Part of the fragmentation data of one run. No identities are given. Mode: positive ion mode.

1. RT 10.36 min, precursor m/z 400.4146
147.082 [6] | 257.306 [5] | 282.315 [100] | 283.326 [17] | 284.327 [28] | 298.306 [5] | 315.344 [7] | 344.349 [44] | 345.351 [6] | 346.367 [6] | 398.419 [7]

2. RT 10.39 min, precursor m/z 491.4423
147.118 [5] | 152.117 [5] | 157.031 [6] | 257.223 [5] | 317.961 [6] | 356.387 [4] | 392.414 [4] | 491.444 [100]

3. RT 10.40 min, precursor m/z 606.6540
139.123 [2] | 267.266 [9] | 268.272 [3] | 284.330 [4] | 296.333 [7] | 298.349 [5] | 310.355 [2] | 323.330 [8] | 325.220 [2] | 356.390 [2] | 377.309 [2] | 590.660 [3] | 604.664 [4] | 606.655 [100]

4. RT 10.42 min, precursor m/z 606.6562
137.137 [3] | 267.275 [5] | 282.319 [2] | 284.336 [7] | 296.329 [4] | 323.237 [3] | 323.334 [7] | 328.364 [5] | 352.388 [7] | 588.645 [3] | 590.660 [4] | 603.441 [3] | 604.652 [6] | 606.654 [100]

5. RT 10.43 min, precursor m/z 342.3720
128.145 [5] | 142.159 [7] | 156.178 [6] | 170.190 [4] | 198.237 [4] | 212.235 [4] | 240.261 [4] | 254.283 [100] | 255.286 [21] | 272.297 [41] | 273.297 [16] | 282.316 [24] | 340.391 [25] | 342.370 [15]

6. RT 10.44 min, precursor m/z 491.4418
124.082 [8] | 168.937 [7] | 231.210 [8] | 284.336 [8] | 285.818 [7] | 287.075 [7] | 341.308 [8] | 363.783 [6] | 387.335 [9] | 489.281 [9] | 489.463 [6] | 491.445 [100]

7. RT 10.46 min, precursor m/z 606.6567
267.267 [6] | 282.305 [2] | 284.305 [4] | 296.333 [10] | 298.306 [4] | 323.327 [6] | 328.356 [7] | 338.379 [4] | 350.374 [2] | 352.391 [4] | 356.387 [2] | 604.631 [2] | 604.661 [3] | 606.652 [100]

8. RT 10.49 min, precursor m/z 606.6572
267.263 [3] | 282.314 [5] | 284.333 [4] | 296.337 [4] | 297.329 [3] | 323.331 [12] | 324.337 [4] | 328.357 [5] | 329.246 [3] | 340.400 [3] | 356.387 [3] | 590.674 [4] | 604.675 [6] | 606.659 [100]

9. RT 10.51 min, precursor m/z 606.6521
95.081 [2] | 267.265 [7] | 282.310 [3] | 284.333 [6] | 296.334 [7] | 323.196 [2] | 323.330 [3] | 324.326 [4] | 328.354 [3] | 352.395 [7] | 590.663 [3] | 603.505 [3] | 604.666 [6] | 606.652 [100]

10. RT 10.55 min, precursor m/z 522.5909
254.280 [4] | 268.299 [14] | 270.316 [9] | 271.251 [2] | 272.292 [3] | 284.334 [5] | 296.329 [7] | 297.334 [3] | 310.348 [3] | 328.358 [18] | 356.385 [3] | 506.556 [4] | 520.575 [9] | 522.587 [100]

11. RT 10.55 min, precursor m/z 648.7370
106.067 [3] | 123.082 [3] | 219.104 [3] | 272.292 [3] | 327.407 [4] | 328.355 [4] | 340.398 [9] | 474.477 [3] | 605.369 [3] | 645.711 [5] | 646.515 [5] | 646.665 [5] | 646.713 [13] | 648.731 [100]

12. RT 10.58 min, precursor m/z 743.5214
102.057 [9] | 175.104 [8] | 182.115 [8] | 333.204 [32] | 334.204 [10] | 377.319 [21] | 433.305 [100] | 434.316 [37] | 451.318 [9] | 492.280 [8] | 492.317 [18] | 524.314 [10] | 617.417 [20] | 743.516 [24]

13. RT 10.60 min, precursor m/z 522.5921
268.303 [13] | 270.276 [14] | 272.318 [4] | 282.316 [4] | 284.330 [5] | 286.316 [5] | 296.343 [5] | 298.305 [6] | 310.348 [6] | 328.352 [16] | 506.568 [4] | 507.560 [4] | 520.569 [8] | 522.593 [100]

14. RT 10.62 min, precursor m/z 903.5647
460.224 [14] | 492.252 [20] | 519.237 [22] | 520.245 [100] | 521.245 [34] | 548.273 [19] | 575.269 [11] | 593.275 [11] | 594.280 [10] | 606.284 [70] | 607.286 [24] | 635.293 [14] | 886.557 [15] | 903.560 [74]

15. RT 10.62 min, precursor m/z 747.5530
197.083 [7] | 207.099 [14] | 333.196 [9] | 348.147 [6] | 378.312 [7] | 378.342 [8] | 433.307 [100] | 434.312 [31] | 435.308 [7] | 451.338 [9] | 617.422 [58] | 618.418 [43] | 619.414 [10] | 747.557 [20]

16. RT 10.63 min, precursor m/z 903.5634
460.222 [23] | 492.252 [25] | 493.253 [16] | 519.240 [34] | 520.246 [100] | 521.249 [35] | 548.276 [14] | 575.264 [14] | 593.274 [13] | 606.282 [79] | 607.284 [33] | 635.285 [12] | 886.558 [20] | 903.565 [75]

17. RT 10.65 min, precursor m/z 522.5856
268.301 [83] | 270.318 [36] | 272.293 [23] | 282.315 [44] | 283.318 [27] | 284.329 [23] | 286.306 [24] | 296.334 [33] | 300.329 [24] | 328.354 [100] | 338.377 [26] | 356.394 [33] | 436.478 [26] | 520.580 [58]

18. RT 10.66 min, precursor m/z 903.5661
460.227 [38] | 492.250 [26] | 505.222 [16] | 519.239 [27] | 520.246 [100] | 521.253 [29] | 548.278 [19] | 575.271 [16] | 606.283 [100] | 607.285 [40] | 635.289 [17] | 886.562 [20] | 887.566 [14] | 903.565 [92]

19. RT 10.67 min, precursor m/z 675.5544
109.100 [7] | 123.115 [7] | 191.106 [5] | 213.178 [5] | 291.232 [6] | 316.195 [8] | 334.246 [7] | 356.375 [7] | 356.404 [5] | 357.399 [6] | 378.293 [6] | 415.320 [8] | 477.294 [8] | 675.550 [100]

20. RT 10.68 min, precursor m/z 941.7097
317.214 [21] | 335.218 [31] | 629.472 [21] | 684.495 [22] | 701.492 [48] | 713.484 [22] | 740.597 [37] | 765.526 [56] | 766.525 [52] | 835.599 [42] | 836.613 [48] | 853.612 [100] | 854.615 [79] | 941.706 [29]

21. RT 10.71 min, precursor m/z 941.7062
317.206 [21] | 335.218 [30] | 629.473 [21] | 683.482 [32] | 701.506 [22] | 724.517 [24] | 740.593 [25] | 741.522 [27] | 742.526 [25] | 765.522 [34] | 835.610 [44] | 853.612 [100] | 854.624 [41] | 941.709 [24]

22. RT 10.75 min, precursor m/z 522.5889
214.262 [5] | 256.306 [6] | 268.298 [10] | 269.307 [9] | 270.314 [8] | 282.312 [7] | 300.333 [4] | 328.358 [18] | 329.368 [8] | 352.389 [5] | 356.390 [7] | 506.567 [7] | 520.577 [12] | 522.595 [100]

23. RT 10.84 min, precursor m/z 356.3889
128.144 [3] | 161.169 [3] | 179.113 [3] | 184.211 [3] | 198.223 [3] | 218.102 [3] | 244.263 [4] | 300.330 [3] | 310.347 [16] | 311.355 [6] | 354.368 [11] | 354.410 [100]

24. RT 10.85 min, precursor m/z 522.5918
213.124 [3] | 268.297 [11] | 270.317 [4] | 282.315 [5] | 283.316 [4] | 296.327 [3] | 298.369 [3] | 300.325 [3] | 325.370 [3] | 328.355 [8] | 356.395 [7] | 506.573 [5] | 520.586 [7] | 522.594 [100]

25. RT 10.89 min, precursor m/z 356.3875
142.156 [3] | 212.236 [4] | 268.292 [6] | 282.314 [3] | 286.295 [2] | 300.327 [35] | 301.326 [14] | 310.345 [12] | 311.353 [3] | 312.353 [4] | 354.407 [100] | 356.385 [5]

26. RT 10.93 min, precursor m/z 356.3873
282.315 [11] | 283.320 [2] | 300.325 [100] | 301.330 [17] | 310.348 [3] | 354.409 [14]

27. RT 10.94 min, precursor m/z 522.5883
198.220 [3] | 240.266 [2] | 268.297 [13] | 270.277 [4] | 270.313 [6] | 282.317 [7] | 296.337 [13] | 298.309 [6] | 328.363 [7] | 338.379 [2] | 357.396 [3] | 506.565 [5] | 520.579 [9] | 522.594 [100]

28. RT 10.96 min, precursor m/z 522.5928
244.266 [4] | 256.292 [3] | 268.295 [4] | 270.304 [4] | 282.314 [3] | 284.329 [3] | 285.326 [2] | 296.324 [8] | 300.308 [3] | 300.328 [3] | 328.357 [7] | 356.383 [3] | 520.578 [5] | 522.593 [100]

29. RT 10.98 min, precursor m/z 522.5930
97.098 [3] | 240.268 [4] | 245.067 [3] | 268.298 [11] | 270.271 [6] | 270.309 [4] | 271.315 [3] | 282.318 [5] | 296.330 [11] | 297.337 [3] | 356.388 [4] | 520.542 [4] | 520.586 [7] | 522.589 [100]

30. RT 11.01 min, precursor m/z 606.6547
258.245 [2] | 267.266 [9] | 268.274 [5] | 282.303 [2] | 284.283 [2] | 296.329 [12] | 300.327 [3] | 323.330 [6] | 324.331 [2] | 352.394 [6] | 590.649 [4] | 604.657 [4] | 604.701 [2] | 606.655 [100]

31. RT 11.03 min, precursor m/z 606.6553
267.267 [7] | 284.336 [3] | 296.329 [8] | 297.333 [4] | 300.322 [3] | 323.326 [3] | 324.352 [4] | 328.349 [4] | 352.392 [6] | 356.393 [3] | 603.378 [3] | 604.634 [5] | 604.671 [3] | 606.653 [100]

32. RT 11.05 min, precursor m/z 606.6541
267.264 [5] | 282.318 [3] | 296.324 [5] | 297.334 [4] | 312.373 [3] | 323.332 [3] | 324.333 [2] | 328.347 [3] | 352.395 [6] | 356.393 [2] | 590.659 [3] | 604.636 [3] | 604.677 [2] | 606.654 [100]

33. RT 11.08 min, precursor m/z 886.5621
336.223 [10] | 361.312 [9] | 391.274 [15] | 425.250 [10] | 459.224 [9] | 501.400 [15] | 515.239 [20] | 575.255 [14] | 686.546 [10] | 755.635 [10] | 757.637 [12] | 827.544 [11] | 867.713 [12] | 886.559 [100]

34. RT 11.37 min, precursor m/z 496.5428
98.098 [2] | 123.020 [2] | 167.068 [2] | 228.266 [3] | 258.266 [2] | 282.318 [7] | 283.260 [3] | 283.320 [4] | 300.325 [100] | 301.329 [28] | 493.263 [3] | 494.457 [4] | 494.562 [47] | 496.543 [8]

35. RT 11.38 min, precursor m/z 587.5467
230.013 [4] | 348.031 [4] | 435.272 [4] | 584.601 [4] | 587.544 [100]

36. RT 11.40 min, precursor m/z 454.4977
139.075 [6] | 254.283 [26] | 256.290 [6] | 282.322 [7] | 284.330 [18] | 285.335 [7] | 300.331 [19] | 301.336 [7] | 338.384 [18] | 341.370 [7] | 350.374 [9] | 452.380 [6] | 452.459 [7] | 452.521 [100]

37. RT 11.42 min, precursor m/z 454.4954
254.280 [15] | 258.280 [7] | 282.311 [19] | 284.332 [12] | 285.338 [7] | 300.328 [18] | 301.326 [14] | 338.374 [7] | 340.358 [6] | 340.393 [5] | 366.372 [6] | 366.404 [7] | 452.384 [5] | 452.520 [100]

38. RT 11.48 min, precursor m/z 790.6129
120.981 [4] | 176.032 [4] | 322.256 [3] | 420.266 [24] | 421.275 [4] | 478.364 [3] | 573.272 [4] | 703.502 [5] | 722.537 [5] | 722.627 [100] | 723.630 [53] | 724.569 [5] | 724.636 [12] | 725.650 [6]

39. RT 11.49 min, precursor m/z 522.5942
198.226 [3] | 268.306 [4] | 270.296 [4] | 273.296 [3] | 296.334 [4] | 297.329 [5] | 298.301 [3] | 338.376 [4] | 344.999 [3] | 356.391 [3] | 357.402 [5] | 395.225 [3] | 520.589 [12] | 522.592 [100]

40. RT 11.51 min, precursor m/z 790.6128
105.078 [5] | 120.986 [5] | 146.020 [3] | 239.170 [3] | 340.168 [3] | 377.265 [3] | 384.250 [3] | 420.275 [21] | 421.277 [3] | 690.402 [4] | 722.622 [100] | 723.627 [50] | 724.628 [16] | 725.651 [3]

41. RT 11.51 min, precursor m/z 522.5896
268.295 [8] | 270.320 [12] | 284.335 [3] | 296.331 [6] | 310.322 [3] | 312.368 [4] | 324.363 [3] | 356.379 [6] | 370.400 [3] | 391.326 [3] | 399.981 [3] | 506.569 [4] | 520.573 [5] | 522.594 [100]

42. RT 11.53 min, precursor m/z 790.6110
120.990 [4] | 134.022 [3] | 146.020 [4] | 173.036 [2] | 176.026 [3] | 280.141 [3] | 420.275 [23] | 421.269 [3] | 575.375 [2] | 722.624 [100] | 723.559 [3] | 723.628 [37] | 724.636 [22] | 789.042 [3]

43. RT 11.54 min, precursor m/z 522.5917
116.974 [3] | 268.305 [11] | 270.318 [6] | 271.315 [4] | 284.327 [3] | 296.328 [11] | 297.335 [4] | 300.317 [3] | 312.363 [3] | 328.352 [4] | 338.381 [4] | 356.379 [4] | 520.583 [10] | 522.593 [100]

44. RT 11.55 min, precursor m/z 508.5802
256.299 [3] | 284.330 [3] | 338.375 [3] | 356.388 [33] | 357.390 [6] | 506.568 [1] | 508.579 [100]

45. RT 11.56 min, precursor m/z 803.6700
182.977 [2] | 240.044 [2] | 303.132 [2] | 323.200 [2] | 460.262 [2] | 733.578 [2] | 801.579 [2] | 803.677 [100]

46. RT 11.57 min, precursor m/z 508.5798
256.300 [2] | 284.332 [2] | 338.375 [3] | 356.387 [33] | 357.390 [5] | 506.561 [1] | 508.580 [100]

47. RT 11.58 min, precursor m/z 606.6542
109.105 [2] | 267.266 [6] | 296.333 [4] | 298.343 [3] | 323.327 [3] | 328.357 [5] | 352.390 [8] | 354.377 [2] | 355.374 [2] | 590.644 [2] | 604.599 [2] | 604.640 [5] | 604.668 [4] | 606.655 [100]

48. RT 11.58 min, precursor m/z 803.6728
175.983 [3] | 190.036 [4] | 195.003 [10] | 268.051 [3] | 305.249 [3] | 312.082 [3] | 435.154 [3] | 604.463 [4] | 669.438 [3] | 757.380 [4] | 803.672 [100]

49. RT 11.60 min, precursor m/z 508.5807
256.300 [3] | 284.330 [3] | 338.375 [2] | 356.387 [39] | 357.390 [6] | 508.580 [100]

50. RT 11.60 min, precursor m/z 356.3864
121.106 [4] | 153.091 [3] | 186.238 [4] | 254.297 [3] | 338.368 [7] | 339.381 [5] | 354.408 [100] | 356.387 [27]

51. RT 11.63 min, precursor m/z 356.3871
193.158 [3] | 194.051 [3] | 235.106 [3] | 284.158 [3] | 300.312 [3] | 311.981 [4] | 337.143 [4] | 338.368 [12] | 354.409 [100] | 356.388 [14]

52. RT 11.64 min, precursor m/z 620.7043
283.320 [2] | 300.326 [3] | 312.364 [3] | 340.388 [2] | 413.971 [2] | 455.984 [2] | 475.996 [4] | 477.990 [4] | 540.004 [8] | 541.008 [1] | 558.013 [2] | 604.628 [2] | 618.690 [3] | 620.705 [100]

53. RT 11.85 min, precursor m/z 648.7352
95.088 [4] | 179.057 [2] | 198.039 [2] | 271.320 [3] | 284.340 [4] | 328.356 [6] | 340.403 [6] | 646.605 [3] | 646.671 [4] | 646.722 [7] | 648.733 [100]

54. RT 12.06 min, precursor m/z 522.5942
239.231 [4] | 268.297 [7] | 270.310 [6] | 272.298 [5] | 282.310 [10] | 283.327 [4] | 286.304 [3] | 296.330 [10] | 328.358 [17] | 356.380 [4] | 370.407 [3] | 371.400 [3] | 520.585 [6] | 522.591 [100]

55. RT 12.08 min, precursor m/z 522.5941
256.300 [5] | 268.297 [15] | 269.302 [4] | 270.316 [7] | 271.316 [3] | 282.316 [8] | 296.330 [12] | 328.355 [11] | 329.364 [6] | 356.387 [5] | 370.403 [5] | 506.558 [5] | 520.587 [9] | 522.591 [100]

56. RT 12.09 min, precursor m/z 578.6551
215.066 [5] | 268.300 [9] | 270.310 [6] | 282.314 [6] | 296.332 [7] | 300.326 [69] | 301.329 [7] | 310.322 [4] | 324.358 [9] | 325.367 [4] | 326.378 [11] | 338.382 [5] | 576.632 [14] | 578.657 [100]

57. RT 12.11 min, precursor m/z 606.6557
98.100 [2] | 175.110 [2] | 267.271 [5] | 282.316 [3] | 284.331 [3] | 296.327 [6] | 323.327 [6] | 328.367 [3] | 352.392 [8] | 379.220 [2] | 590.683 [2] | 604.633 [2] | 604.685 [2] | 606.655 [100]

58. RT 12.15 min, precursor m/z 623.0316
289.943 [7] | 331.955 [9] | 393.966 [19] | 413.975 [15] | 415.968 [11] | 455.986 [21] | 457.980 [7] | 475.994 [18] | 477.989 [30] | 540.007 [90] | 541.012 [11] | 558.014 [36] | 620.705 [64] | 623.031 [100]

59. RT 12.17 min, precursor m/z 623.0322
289.941 [7] | 331.955 [13] | 351.958 [9] | 393.970 [25] | 413.976 [14] | 415.972 [16] | 455.987 [15] | 475.993 [22] | 477.991 [43] | 540.006 [99] | 541.010 [12] | 558.013 [34] | 620.707 [40] | 623.033 [100]

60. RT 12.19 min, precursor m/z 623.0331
289.942 [6] | 331.955 [11] | 351.960 [10] | 393.970 [19] | 413.975 [12] | 415.977 [10] | 455.987 [18] | 475.996 [19] | 477.990 [42] | 540.007 [98] | 541.016 [11] | 558.018 [26] | 620.708 [38] | 623.033 [100]

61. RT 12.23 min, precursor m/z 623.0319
226.953 [10] | 287.947 [8] | 331.952 [8] | 351.958 [10] | 393.971 [24] | 415.973 [17] | 455.987 [13] | 475.995 [15] | 477.985 [40] | 540.007 [100] | 541.012 [10] | 558.014 [36] | 620.707 [17] | 623.033 [83]

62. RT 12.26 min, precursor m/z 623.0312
226.951 [6] | 331.955 [15] | 351.960 [9] | 393.968 [29] | 413.974 [14] | 415.973 [11] | 455.988 [15] | 475.992 [17] | 477.990 [39] | 540.005 [100] | 541.005 [11] | 558.017 [26] | 620.711 [7] | 623.031 [70]

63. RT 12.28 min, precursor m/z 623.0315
289.941 [14] | 291.938 [8] | 331.953 [15] | 393.970 [22] | 413.977 [22] | 415.971 [15] | 455.987 [20] | 475.996 [17] | 477.989 [41] | 540.005 [100] | 541.004 [14] | 558.022 [26] | 620.712 [8] | 623.032 [86]

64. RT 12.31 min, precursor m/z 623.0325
331.951 [11] | 351.960 [9] | 353.955 [8] | 393.971 [26] | 413.975 [17] | 415.971 [15] | 455.985 [23] | 457.987 [11] | 475.994 [27] | 477.989 [40] | 540.005 [100] | 541.007 [14] | 558.016 [33] | 623.033 [98]

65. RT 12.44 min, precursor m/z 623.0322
289.943 [8] | 331.952 [13] | 351.960 [9] | 393.970 [26] | 413.976 [14] | 415.972 [13] | 455.985 [22] | 457.983 [6] | 475.992 [21] | 477.988 [40] | 540.006 [100] | 541.009 [11] | 558.016 [34] | 623.032 [93]

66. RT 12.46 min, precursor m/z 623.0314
289.941 [7] | 331.953 [11] | 351.958 [9] | 393.970 [26] | 413.976 [16] | 415.971 [12] | 455.988 [21] | 457.983 [5] | 475.993 [21] | 477.988 [40] | 540.006 [100] | 541.009 [10] | 558.017 [29] | 623.032 [94]

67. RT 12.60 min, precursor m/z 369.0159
129.102 [87] | 156.996 [98] | 228.903 [65] | 252.929 [73] | 265.943 [83] | 283.877 [84] | 285.711 [69] | 290.835 [64] | 297.990 [100] | 309.861 [70] | 309.992 [66] | 310.835 [65] | 326.999 [91] | 365.191 [83]

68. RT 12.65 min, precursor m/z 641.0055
250.936 [10] | 266.920 [6] | 436.739 [8] | 437.239 [7] | 542.012 [6] | 565.717 [7] | 582.012 [13] | 601.944 [7] | 602.024 [100] | 603.026 [14] | 622.043 [19] | 631.513 [7] | 637.981 [9] | 641.009 [16]

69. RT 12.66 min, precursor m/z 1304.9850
140.052 [5] | 270.905 [7] | 622.028 [21] | 623.043 [6] | 683.971 [12] | 685.946 [6] | 701.958 [100] | 702.967 [17] | 703.963 [53] | 705.974 [9] | 710.039 [6] | 711.959 [11] | 821.393 [8] | 1304.973 [19]

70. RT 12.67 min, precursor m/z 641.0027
212.910 [5] | 227.014 [5] | 367.349 [6] | 446.475 [5] | 456.793 [5] | 484.181 [5] | 518.021 [8] | 519.999 [7] | 540.011 [17] | 581.995 [8] | 602.026 [100] | 603.025 [11] | 604.016 [8] | 622.037 [15]

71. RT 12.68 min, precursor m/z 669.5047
234.963 [6] | 250.941 [3] | 265.917 [4] | 455.992 [5] | 475.990 [5] | 514.756 [4] | 540.008 [15] | 582.032 [5] | 589.738 [5] | 602.022 [22] | 622.028 [100] | 623.043 [18] | 640.948 [5] | 641.018 [5]

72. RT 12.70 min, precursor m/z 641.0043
300.978 [6] | 355.815 [6] | 393.976 [6] | 466.773 [6] | 520.737 [5] | 538.032 [8] | 555.798 [6] | 574.420 [6] | 582.012 [11] | 601.937 [7] | 602.025 [100] | 603.018 [12] | 622.049 [10] | 641.002 [11]

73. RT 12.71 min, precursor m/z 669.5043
232.932 [6] | 266.906 [5] | 295.911 [4] | 395.969 [5] | 477.999 [10] | 540.002 [12] | 544.236 [5] | 602.027 [36] | 603.033 [8] | 622.029 [100] | 622.660 [7] | 623.038 [10] | 641.003 [6] | 649.447 [5]

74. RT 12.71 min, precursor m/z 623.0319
289.943 [8] | 331.954 [12] | 351.958 [10] | 393.970 [23] | 413.976 [16] | 415.973 [14] | 455.988 [20] | 457.982 [7] | 475.993 [24] | 477.989 [40] | 540.007 [100] | 541.011 [11] | 558.017 [34] | 623.032 [93]

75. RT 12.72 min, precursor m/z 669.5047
100.002 [4] | 204.974 [4] | 250.942 [11] | 274.932 [4] | 393.984 [5] | 475.981 [4] | 540.006 [21] | 582.024 [10] | 583.014 [4] | 602.024 [37] | 622.028 [100] | 623.034 [14] | 624.037 [7] | 659.985 [4]

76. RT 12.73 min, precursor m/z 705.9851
120.982 [7] | 333.021 [8] | 437.299 [8] | 521.951 [7] | 539.986 [10] | 557.326 [7] | 558.017 [8] | 602.037 [23] | 622.034 [32] | 623.043 [8] | 643.830 [7] | 644.015 [100] | 645.011 [26] | 705.984 [41]

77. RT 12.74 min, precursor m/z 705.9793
268.947 [6] | 337.203 [7] | 523.091 [6] | 538.023 [6] | 581.999 [7] | 582.032 [6] | 596.645 [6] | 602.019 [38] | 622.020 [28] | 644.005 [100] | 645.027 [9] | 646.027 [7] | 685.979 [11] | 705.981 [54]

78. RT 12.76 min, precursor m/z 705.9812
151.114 [6] | 400.868 [6] | 505.859 [6] | 518.004 [7] | 520.780 [6] | 539.998 [11] | 582.022 [8] | 602.019 [18] | 603.042 [6] | 622.028 [21] | 644.014 [100] | 645.015 [22] | 646.011 [7] | 705.985 [48]

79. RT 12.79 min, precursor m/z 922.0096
272.106 [6] | 335.171 [7] | 391.397 [9] | 477.091 [6] | 516.339 [7] | 524.766 [6] | 534.977 [7] | 587.303 [7] | 622.024 [42] | 657.962 [6] | 715.961 [6] | 729.226 [9] | 745.813 [7] | 922.009 [100]

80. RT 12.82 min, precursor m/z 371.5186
247.932 [70] | 270.970 [100] | 280.983 [52] | 288.987 [60] | 300.982 [53] | 308.992 [68] | 309.959 [47] | 327.994 [53] | 331.960 [71]

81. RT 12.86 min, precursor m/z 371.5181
155.007 [69] | 156.995 [47] | 243.930 [47] | 245.932 [31] | 247.938 [100] | 287.948 [34] | 289.979 [39] | 300.969 [30] | 309.950 [31] | 313.932 [40] | 331.952 [48] | 332.953 [38] | 353.958 [82] | 355.949 [59]

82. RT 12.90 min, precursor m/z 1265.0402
580.061 [5] | 622.034 [38] | 623.031 [8] | 644.010 [100] | 645.021 [14] | 882.873 [5] | 925.442 [8] | 971.243 [6] | 1065.121 [5]

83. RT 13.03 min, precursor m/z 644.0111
188.924 [5] | 207.954 [5] | 286.945 [6] | 455.993 [5] | 517.999 [9] | 542.012 [6] | 562.005 [7] | 582.021 [15] | 602.024 [100] | 603.022 [12] | 622.025 [6] | 637.976 [12] | 639.956 [6] | 644.011 [89]

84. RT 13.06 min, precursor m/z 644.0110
126.994 [5] | 373.968 [6] | 455.984 [8] | 518.007 [14] | 540.013 [6] | 561.998 [5] | 562.024 [6] | 582.012 [9] | 601.958 [7] | 602.023 [100] | 603.028 [11] | 604.030 [6] | 638.968 [6] | 644.012 [61]

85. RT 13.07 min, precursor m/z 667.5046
300.991 [5] | 351.955 [8] | 404.274 [6] | 442.887 [4] | 517.999 [6] | 540.008 [21] | 558.014 [7] | 582.020 [5] | 602.026 [23] | 622.026 [100] | 623.040 [16] | 624.042 [5] | 638.950 [5] | 641.006 [6]

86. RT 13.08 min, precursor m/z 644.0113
269.977 [6] | 311.953 [6] | 318.951 [5] | 455.992 [18] | 517.997 [20] | 538.011 [6] | 539.995 [18] | 542.006 [6] | 582.022 [22] | 602.019 [100] | 603.030 [25] | 604.029 [8] | 639.963 [9] | 644.008 [71]

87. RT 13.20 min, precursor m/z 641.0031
311.002 [4] | 368.961 [4] | 415.995 [3] | 487.096 [3] | 489.997 [4] | 518.009 [9] | 519.975 [4] | 540.020 [4] | 562.005 [4] | 582.018 [14] | 602.023 [100] | 603.026 [21] | 622.020 [4] | 641.006 [17]

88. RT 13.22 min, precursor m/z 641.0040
248.989 [4] | 336.952 [5] | 393.979 [4] | 437.990 [4] | 455.979 [9] | 520.001 [7] | 538.015 [5] | 540.016 [5] | 572.376 [4] | 582.011 [4] | 602.023 [100] | 603.023 [16] | 621.988 [4] | 637.967 [5]

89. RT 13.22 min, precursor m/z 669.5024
337.820 [4] | 473.869 [3] | 539.997 [9] | 602.016 [22] | 621.897 [4] | 622.029 [100] | 623.046 [11] | 638.499 [6] | 649.012 [4] | 649.483 [4]

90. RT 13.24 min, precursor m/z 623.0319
289.943 [7] | 331.953 [11] | 351.961 [10] | 393.970 [25] | 413.977 [15] | 415.972 [14] | 455.987 [22] | 457.984 [7] | 475.995 [25] | 477.989 [40] | 540.006 [100] | 541.010 [12] | 558.017 [35] | 623.032 [93]

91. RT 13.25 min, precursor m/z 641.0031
331.954 [4] | 393.964 [4] | 518.019 [9] | 518.757 [3] | 540.006 [5] | 560.987 [4] | 572.776 [4] | 582.014 [6] | 601.914 [5] | 602.027 [100] | 603.035 [10] | 622.008 [4] | 631.500 [3] | 640.999 [8]

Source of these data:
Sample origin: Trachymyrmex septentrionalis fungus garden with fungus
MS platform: maXis
Sample: material: fungus garden; extract: dichloromethane-methanol 2:1; strain: JKS1884; method: C18 reverse phase, ESI positive, maXis Q-TOF
Project: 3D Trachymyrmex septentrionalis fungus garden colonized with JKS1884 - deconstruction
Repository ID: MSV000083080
